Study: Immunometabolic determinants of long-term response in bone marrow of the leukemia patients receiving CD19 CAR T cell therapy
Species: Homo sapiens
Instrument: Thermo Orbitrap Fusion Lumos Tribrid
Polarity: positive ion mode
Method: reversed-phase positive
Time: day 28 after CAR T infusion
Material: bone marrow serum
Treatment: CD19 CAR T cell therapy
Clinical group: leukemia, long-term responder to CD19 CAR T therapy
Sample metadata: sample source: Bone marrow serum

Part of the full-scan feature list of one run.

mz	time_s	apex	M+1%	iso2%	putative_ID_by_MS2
281.1132	351	7.5e6	15	-	Asp-Phe, C13H16N2O5 [M+H]+
126.0920	359	4.5e8	8	-	C7H12NO+
193.0957	359	9.7e7	9	-
171.1136	359	8.2e7	9	-	Levetiracetam, C8H14N2O2 [M+H]+
279.0468	359	1.8e7	9	8
275.1405	359	9.6e6	-	-
190.0873	359	6.2e6	15	-
154.0870	359	8.3e7	9	-	C8H12NO2+
378.2089	360	2.9e7	43	-
709.9355	361	5.8e6	-	-
445.1502	363	9.1e6	16	4
453.2458	363	2.9e7	45	-
114.0913	368	1.1e7	7	-
130.1590	369	8.0e6	9	-
300.1015	370	9.9e6	12	4	C12H18N3O4S+
436.0591	373	7.4e7	14	7
313.0603	373	2.2e7	12	4
356.1023	373	2.1e7	13	4
458.0411	373	7.5e6	18	10
497.9864	373	6.0e6	24	16
291.1454	373	4.7e8	15	1
614.3141	373	2.2e7	27	6	C26H44N7O10+
388.1286	377	7.4e7	16	3
269.0704	377	6.6e7	10	5	C10H13N4O3S+
468.0852	377	3.2e7	16	8
195.0877	377	1.2e7	9	-
370.1178	377	1.0e7	15	4
410.1106	377	8.5e6	14	3
530.0126	377	7.1e6	30	19
603.7911	379	5.6e7	63	-
675.8174	380	9.4e6	70	-
510.7589	380	3.3e7	51	-
500.2715	380	1.8e7	25	5	C22H38N5O8+
733.3314	384	4.6e7	75	-
235.1809	384	5.2e9	16	1	C14H23N2O+
178.2876	384	1.5e7	-	-
491.3355	384	1.1e7	30	-	C28H44N4NaO2+
257.1623	384	1.0e7	23	-
172.0968	387	1.5e7	7	-	Levetiracetam acid, C8H13NO3 [M+H]+
126.0913	387	1.3e7	7	-	C7H12NO+
